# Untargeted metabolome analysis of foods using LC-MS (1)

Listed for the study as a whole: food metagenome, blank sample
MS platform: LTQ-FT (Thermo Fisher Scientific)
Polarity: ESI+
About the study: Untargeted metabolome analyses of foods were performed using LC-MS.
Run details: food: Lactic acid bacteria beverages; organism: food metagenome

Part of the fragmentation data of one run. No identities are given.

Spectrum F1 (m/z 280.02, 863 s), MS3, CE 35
(84.9834 4),
(162.9268 9),
(191.1275 18),
(199.0531 23),
(270.9636 100)

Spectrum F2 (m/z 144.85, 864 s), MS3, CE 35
(54.9913 3),
(70.8283 7),
(72.9971 6),
(84.8398 52),
(98.9034 20),
(100.7509 8),
(108.8443 8),
(115.0921 42),
(127.0090 100)

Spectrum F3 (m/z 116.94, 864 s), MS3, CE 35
(68.9126 33),
(70.8492 30),
(74.7386 3),
(98.9179 100)

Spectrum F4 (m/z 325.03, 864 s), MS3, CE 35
(163.1256 22),
(211.3426 27),
(228.8966 24),
(257.9732 37),
(258.7600 84),
(270.9523 62),
(276.6835 47),
(288.6998 100),
(294.8918 35),
(306.8345 22)

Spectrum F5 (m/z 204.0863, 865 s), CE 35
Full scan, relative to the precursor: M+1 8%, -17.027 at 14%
(83.8652 7),
(84.9218 4),
(95.8813 12),
(97.0147 5),
(113.9536 45),
(125.9342 51),
(126.9538 8),
(137.9132 19),
(143.9306 79),
(144.9557 17),
(149.9873 7),
(156.0149 19),
(161.9393 5),
(167.9542 100),
(186.0029 67),
(187.0695 7)

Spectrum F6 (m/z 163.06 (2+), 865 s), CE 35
(96.8933 6),
(102.7472 8),
(114.9175 7),
(116.8637 80),
(126.9713 10),
(134.8009 47),
(144.8578 100)

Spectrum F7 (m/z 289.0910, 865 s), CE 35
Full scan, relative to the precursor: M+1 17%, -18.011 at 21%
(96.9862 3),
(98.9792 4),
(117.0227 6),
(126.9132 19),
(144.9166 16),
(162.7939 5),
(168.9919 4),
(172.9846 10),
(181.0978 5),
(183.0837 3),
(187.0305 7),
(198.9691 18),
(199.9821 6),
(203.0479 4),
(208.0815 12),
(211.1068 12),
(217.0438 4),
(223.1809 8),
(225.0792 9),
(229.0576 9),
(235.1213 5),
(241.1766 13),
(243.0226 17),
(247.0205 8),
(252.9805 36),
(259.0738 5),
(261.1301 12),
(271.1485 100),
(280.0677 35)

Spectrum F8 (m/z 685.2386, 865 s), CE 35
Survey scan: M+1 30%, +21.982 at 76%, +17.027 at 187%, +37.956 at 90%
(310.1729 63),
(325.2214 12),
(358.1998 39),
(397.0146 44),
(468.4080 49),
(517.9863 19),
(562.5842 52),
(646.9556 18),
(667.3000 100)

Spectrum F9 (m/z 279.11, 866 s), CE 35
(149.0168 3),
(164.7947 62),
(172.9562 4),
(183.1848 6),
(187.0819 4),
(189.0437 3),
(195.0652 6),
(201.1178 4),
(204.9979 6),
(213.0536 3),
(214.9117 5),
(219.0501 19),
(224.9617 45),
(231.0620 34),
(233.0343 12),
(235.2094 4),
(242.8588 87),
(250.9290 3),
(261.0313 100),
(270.3320 3)

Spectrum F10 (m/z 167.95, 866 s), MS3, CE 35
(97.9727 4),
(99.1708 3),
(108.1880 7),
(109.9871 77),
(111.8161 6),
(122.0658 8),
(125.9850 100),
(126.9468 19),
(138.0227 20),
(139.9934 21),
(150.0041 54)

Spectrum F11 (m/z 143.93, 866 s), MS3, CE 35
(125.9613 100)

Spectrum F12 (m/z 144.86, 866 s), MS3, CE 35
(54.8284 7),
(70.7882 9),
(84.9447 47),
(86.9750 17),
(96.9207 11),
(99.0249 19),
(101.0028 29),
(109.0435 17),
(114.9955 24),
(117.0119 12),
(126.9815 100)

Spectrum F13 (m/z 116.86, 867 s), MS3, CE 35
(56.9872 10),
(68.9376 37),
(70.8210 20),
(73.0810 7),
(88.8922 10),
(98.9071 100)

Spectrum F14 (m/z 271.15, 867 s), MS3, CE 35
(91.0186 5),
(97.2425 3),
(99.0279 5),
(126.8020 17),
(143.1000 10),
(152.9813 3),
(155.0430 9),
(163.0236 3),
(169.2749 5),
(172.9874 7),
(174.9534 4),
(179.1045 3),
(181.1844 10),
(183.1266 6),
(187.1964 3),
(189.1147 15),
(193.1487 13),
(199.0083 40),
(204.9440 8),
(207.2340 16),
(210.9825 43),
(214.2410 4),
(222.3569 3),
(222.9771 11),
(224.9236 7),
(227.0326 7),
(234.9359 18),
(241.0804 14),
(243.2125 32),
(253.2197 100),
(256.5363 7)

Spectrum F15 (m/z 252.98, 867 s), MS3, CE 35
(109.0615 35),
(110.7948 17),
(121.9111 8),
(126.9694 23),
(162.8827 15),
(169.2233 40),
(178.9406 17),
(188.9694 13),
(191.0626 21),
(196.8811 22),
(205.1384 15),
(207.0964 13),
(210.8086 33),
(223.3073 10),
(224.8863 19),
(234.9353 100)

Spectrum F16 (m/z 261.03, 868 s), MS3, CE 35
(171.0535 11),
(172.9251 13),
(181.1769 8),
(187.1237 60),
(189.0634 32),
(197.1846 19),
(201.0360 52),
(204.0681 4),
(205.2180 34),
(212.8275 19),
(214.9926 100),
(216.9550 16),
(219.1672 35),
(225.3739 11),
(231.0163 11),
(233.0917 34),
(243.1572 71)

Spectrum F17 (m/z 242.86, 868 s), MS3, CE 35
(169.3666 100),
(183.1651 77)

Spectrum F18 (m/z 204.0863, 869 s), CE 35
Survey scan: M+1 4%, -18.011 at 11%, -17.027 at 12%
(83.9862 6),
(84.9597 4),
(95.9480 13),
(97.0110 4),
(113.9736 59),
(125.9780 59),
(127.0100 11),
(137.9639 28),
(143.9356 96),
(145.0221 22),
(150.0291 6),
(156.0356 32),
(162.0130 9),
(168.0110 100),
(185.9677 71),
(187.0458 8)

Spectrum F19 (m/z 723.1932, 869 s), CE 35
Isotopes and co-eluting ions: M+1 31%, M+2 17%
(283.3395 15),
(313.2301 13),
(381.2492 10),
(465.3923 37),
(558.3083 16),
(621.1417 20),
(651.7101 100),
(686.4058 20),
(704.9637 13),
(710.5379 13)

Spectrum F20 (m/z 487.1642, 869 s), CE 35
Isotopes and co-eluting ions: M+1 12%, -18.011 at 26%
(162.8034 6),
(253.1791 3),
(271.1504 4),
(288.9747 27),
(307.0816 10),
(325.0010 100),
(330.9365 3),
(391.2010 6),
(397.0078 28),
(398.2454 4),
(427.2401 5),
(450.6851 5),
(451.2946 12),
(458.0922 4),
(460.4157 5),
(468.4424 10),
(469.2881 22)

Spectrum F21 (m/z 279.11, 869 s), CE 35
(160.9708 4),
(165.0377 15),
(188.9794 8),
(200.9369 3),
(204.9948 7),
(206.9239 5),
(219.0485 11),
(225.0385 9),
(230.9705 10),
(233.0317 17),
(237.1036 7),
(243.0811 24),
(249.1309 7),
(251.2017 6),
(261.0592 100)

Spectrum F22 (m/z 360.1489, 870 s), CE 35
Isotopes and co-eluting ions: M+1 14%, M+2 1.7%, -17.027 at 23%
(199.1078 5),
(289.9664 17),
(299.6913 4),
(308.1573 6),
(324.9757 18),
(325.9164 100),
(342.2342 9),
(343.2818 55),
(344.0374 55)

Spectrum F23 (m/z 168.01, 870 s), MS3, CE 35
(81.0393 4),
(107.8932 18),
(109.9617 87),
(122.0330 19),
(124.0232 8),
(125.8875 100),
(126.9617 18),
(137.8119 22),
(140.0047 7),
(149.9918 57)

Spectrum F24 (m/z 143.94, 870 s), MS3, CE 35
(125.9629 100)

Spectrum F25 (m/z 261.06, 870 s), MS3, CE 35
(80.8794 3),
(120.8967 3),
(145.0286 4),
(152.8286 6),
(156.7265 3),
(162.8543 4),
(166.9246 3),
(170.9951 9),
(177.1508 22),
(187.1336 8),
(193.1844 7),
(196.8292 8),
(199.1586 12),
(201.2239 13),
(205.1165 12),
(215.0614 26),
(219.1490 49),
(224.9490 82),
(233.1587 100),
(243.0754 72),
(246.2103 10)

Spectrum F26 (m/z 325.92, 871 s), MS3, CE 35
(97.7916 26),
(126.9984 43),
(163.9936 100),
(217.8700 45),
(283.1165 40),
(307.2687 14)

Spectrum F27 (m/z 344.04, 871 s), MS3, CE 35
(215.0113 41),
(239.3351 27),
(283.2813 42),
(307.1957 100)

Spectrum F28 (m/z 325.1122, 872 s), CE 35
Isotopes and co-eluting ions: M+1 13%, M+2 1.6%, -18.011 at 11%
(126.8689 8),
(134.9642 6),
(144.9417 11),
(162.9084 20),
(216.9510 5),
(229.0381 9),
(240.8684 9),
(246.8663 6),
(252.9142 7),
(259.1613 9),
(268.1697 22),
(269.1803 7),
(271.0653 26),
(288.8917 100),
(295.1177 3),
(307.0812 35)

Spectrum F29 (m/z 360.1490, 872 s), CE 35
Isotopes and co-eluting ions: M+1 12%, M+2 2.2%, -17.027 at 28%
(179.9958 4),
(198.1015 5),
(288.9810 18),
(306.7289 6),
(324.2900 21),
(324.9952 100),
(342.2249 17),
(342.8785 85)

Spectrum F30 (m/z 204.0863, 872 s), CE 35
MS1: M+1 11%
(59.9540 3),
(83.9040 6),
(95.9489 17),
(96.9517 4),
(113.9667 52),
(125.9443 57),
(126.9048 8),
(137.9693 23),
(143.9277 100),
(145.0268 23),
(150.0493 7),
(156.0195 24),
(162.0748 5),
(167.9497 97),
(185.9855 60),
(187.0767 9)

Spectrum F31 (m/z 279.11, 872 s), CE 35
(164.9881 23),
(183.0252 5),
(195.0435 6),
(200.8176 6),
(205.1036 9),
(213.0147 3),
(215.0894 8),
(219.1024 20),
(225.1407 21),
(231.1027 19),
(233.0502 9),
(237.2496 5),
(242.9555 45),
(250.8340 7),
(261.0304 100)

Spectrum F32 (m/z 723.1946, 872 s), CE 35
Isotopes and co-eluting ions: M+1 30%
(261.0343 5),
(324.0298 8),
(381.2188 100),
(417.0272 6),
(441.1794 8),
(507.1199 9),
(529.9250 11),
(560.1556 21),
(599.4400 20),
(603.3024 7),
(624.9470 14),
(636.3801 12),
(654.7734 4),
(668.5663 5),
(687.6672 22),
(692.7930 15),
(704.5127 57),
(705.3870 36),
(714.1686 24)

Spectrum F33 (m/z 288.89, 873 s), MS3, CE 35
(83.0734 5),
(96.8796 4),
(109.6421 12),
(116.7056 4),
(127.1434 15),
(142.9919 5),
(144.5084 5),
(152.9980 4),
(157.0530 13),
(160.8077 4),
(173.0842 5),
(180.9822 6),
(183.0054 20),
(186.7763 6),
(188.8087 8),
(193.1543 5),
(200.8847 4),
(203.1102 6),
(211.0332 28),
(216.9979 8),
(223.0044 13),
(225.2092 20),
(228.8012 21),
(229.4038 15),
(235.1316 6),
(241.0815 9),
(243.1112 30),
(245.2849 6),
(253.0653 64),
(255.9074 4),
(259.2577 6),
(271.0938 100)

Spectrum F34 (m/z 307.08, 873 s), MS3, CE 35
(123.1026 5),
(126.8062 9),
(129.2179 5),
(144.9335 8),
(163.1877 11),
(171.0128 3),
(189.1021 8),
(198.9872 34),
(204.9836 6),
(217.1250 17),
(219.1087 18),
(221.0840 5),
(224.9971 3),
(228.9829 37),
(240.8762 36),
(242.8939 25),
(247.1631 10),
(253.0903 3),
(258.9186 20),
(261.0868 20),
(271.2678 30),
(277.2923 5),
(278.9836 12),
(289.0295 100),
(304.2188 5)

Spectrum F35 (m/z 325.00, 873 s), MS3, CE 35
(139.2466 3),
(144.7642 21),
(162.9092 20),
(190.5130 4),
(233.0642 10),
(252.9564 16),
(258.8105 13),
(271.1646 66),
(288.9005 100),
(298.5821 7),
(307.3370 3)

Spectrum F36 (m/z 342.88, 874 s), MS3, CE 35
(325.0053 100)

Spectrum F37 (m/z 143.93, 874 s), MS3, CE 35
(125.9643 100)

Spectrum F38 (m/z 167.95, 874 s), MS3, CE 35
(80.8120 4),
(95.7911 3),
(98.9651 7),
(107.7971 14),
(109.2897 8),
(110.0102 81),
(125.8878 100),
(127.0297 26),
(138.0420 22),
(140.0593 6),
(150.0282 56)

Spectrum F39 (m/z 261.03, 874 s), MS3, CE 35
(81.0300 7),
(126.7824 8),
(162.7543 14),
(177.0309 8),
(179.2385 20),
(186.9538 13),
(197.0797 10),
(201.2235 24),
(202.0502 16),
(207.0919 5),
(215.0148 20),
(216.9812 31),
(219.1288 11),
(231.2572 5),
(233.2482 23),
(243.0462 100),
(256.2201 8)

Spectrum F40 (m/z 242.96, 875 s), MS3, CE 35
(219.8534 100)
